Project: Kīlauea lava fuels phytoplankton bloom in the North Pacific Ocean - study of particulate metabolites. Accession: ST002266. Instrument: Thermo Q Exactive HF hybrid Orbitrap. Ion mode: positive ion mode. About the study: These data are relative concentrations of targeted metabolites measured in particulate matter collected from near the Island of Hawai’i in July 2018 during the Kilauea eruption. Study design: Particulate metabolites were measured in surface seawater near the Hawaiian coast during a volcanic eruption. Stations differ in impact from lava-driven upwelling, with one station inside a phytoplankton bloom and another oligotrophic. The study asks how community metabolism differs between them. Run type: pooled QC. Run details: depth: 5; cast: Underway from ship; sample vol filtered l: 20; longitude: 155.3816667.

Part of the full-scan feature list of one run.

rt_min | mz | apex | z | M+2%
2.25 | 329.0397 | 3.6e4 | - | -
2.25 | 147.9837 | 3.2e4 | - | -
2.25 | 158.0029 | 7.1e5 | - | -
2.25 | 141.9835 | 9.5e4 | - | -
2.25 | 142.9963 | 7.0e4 | - | -
2.25 | 302.2074 | 4.0e4 | - | -
2.25 | 180.5742 | 3.5e4 | - | -
2.26 | 185.5590 | 3.7e4 | - | -
2.26 | 181.0716 | 3.4e4 | - | -
2.26 | 138.4800 | 3.2e4 | - | -
2.27 | 171.1015 | 5.1e4 | - | -
2.28 | 111.5221 | 6.3e4 | - | -
2.29 | 157.0859 | 6.1e4 | - | -
2.29 | 185.1163 | 4.2e4 | - | -
2.29 | 230.0846 | 3.2e4 | - | -
2.30 | 172.9963 | 4.8e4 | - | -
2.31 | 174.1124 | 7.4e4 | - | -
2.31 | 156.1019 | 5.8e4 | - | -
2.31 | 150.9958 | 3.6e4 | - | -
2.31 | 155.0702 | 5.2e4 | - | -
2.32 | 128.1071 | 4.8e4 | - | -
2.33 | 159.9648 | 6.6e4 | - | -
2.33 | 196.5497 | 3.5e4 | - | -
2.34 | 149.9561 | 3.7e4 | - | -
2.35 | 122.0195 | 4.6e5 | - | -
2.35 | 245.1859 | 3.0e5 | 1 | -
2.35 | 132.0037 | 1.4e5 | - | -
2.35 | 99.0140 | 7.6e4 | - | -
2.35 | 161.9695 | 3.9e4 | - | -
2.35 | 109.0420 | 3.6e4 | - | -
2.35 | 119.0706 | 3.3e4 | - | -
2.35 | 216.0962 | 2.0e5 | - | -
2.35 | 101.0965 | 4.3e4 | - | -
2.35 | 90.5074 | 4.1e4 | - | -
2.35 | 171.1012 | 4.1e4 | - | -
2.35 | 245.0955 | 3.9e4 | - | -
2.35 | 174.0335 | 3.5e4 | - | -
2.35 | 200.0376 | 3.4e4 | - | -
2.35 | 117.0670 | 3.4e4 | - | -
2.35 | 278.8904 | 3.3e4 | - | -
2.36 | 139.9879 | 3.0e5 | - | -
2.36 | 275.8889 | 1.2e5 | - | -
2.36 | 214.0694 | 1.1e5 | - | -
2.36 | 133.9747 | 7.9e4 | - | -
2.36 | 108.0578 | 7.8e4 | - | -
2.36 | 181.1273 | 7.8e4 | - | -
2.36 | 133.0856 | 7.2e4 | - | -
2.36 | 119.0716 | 5.0e4 | - | -
2.36 | 135.9701 | 3.8e4 | - | -
2.36 | 134.0934 | 2.4e5 | - | -
2.36 | 121.0952 | 1.1e5 | - | -
2.36 | 147.6418 | 7.6e4 | - | -
2.36 | 378.2148 | 6.9e4 | - | -
2.36 | 214.1152 | 5.7e4 | - | -
2.36 | 163.1168 | 4.8e4 | - | -
2.36 | 245.9154 | 4.0e4 | - | -
2.36 | 132.0778 | 3.4e4 | - | -
2.37 | 164.1262 | 6.3e5 | - | -
2.37 | 146.0918 | 8.5e4 | - | -
2.37 | 99.0141 | 8.1e4 | - | -
2.37 | 148.5718 | 8.0e4 | - | -
2.37 | 118.0733 | 7.2e4 | - | -
2.37 | 159.9619 | 4.9e4 | - | -
2.37 | 236.9386 | 3.5e4 | - | -
2.37 | 303.8837 | 1.8e5 | - | -
2.37 | 298.0420 | 4.9e4 | - | -
2.38 | 146.0934 | 1.9e5 | - | -
2.38 | 184.9856 | 1.8e5 | - | -
2.38 | 222.6279 | 7.1e4 | - | -
2.38 | 171.1013 | 3.9e4 | - | -
2.38 | 128.0194 | 3.7e5 | - | -
2.38 | 100.5104 | 1.3e5 | - | -
2.38 | 213.2836 | 6.3e4 | - | -
2.38 | 214.8999 | 6.2e4 | - | -
2.39 | 197.0969 | 5.9e4 | - | -
2.39 | 157.0855 | 5.0e4 | - | -
2.39 | 142.1227 | 3.9e4 | - | -
2.39 | 370.0663 | 3.1e4 | - | -
2.40 | 102.0134 | 1.7e5 | - | -
2.40 | 151.0914 | 7.4e4 | - | -
2.40 | 160.1332 | 6.1e4 | - | -
2.42 | 171.1015 | 3.9e4 | - | -
2.42 | 184.4855 | 3.2e4 | - | -
2.42 | 295.1653 | 6.0e4 | - | -
2.43 | 99.0141 | 8.0e4 | - | -
2.43 | 172.9774 | 8.1e4 | - | -
2.43 | 141.9834 | 7.1e4 | - | -
2.43 | 110.0548 | 3.2e4 | - | -
2.44 | 222.6279 | 4.7e4 | - | -
2.44 | 117.9907 | 3.2e4 | - | -
2.45 | 214.1149 | 5.3e4 | - | -
2.46 | 214.0637 | 4.9e4 | - | -
2.46 | 190.0723 | 1.6e5 | - | -
2.47 | 265.1546 | 1.3e5 | - | -
2.48 | 141.9835 | 8.4e4 | - | -
2.49 | 157.0859 | 5.6e4 | - | -
2.50 | 111.0205 | 6.2e5 | - | -
2.52 | 111.5219 | 4.8e4 | - | -
2.53 | 152.0567 | 1.1e5 | - | -
2.53 | 99.0139 | 6.5e4 | - | -
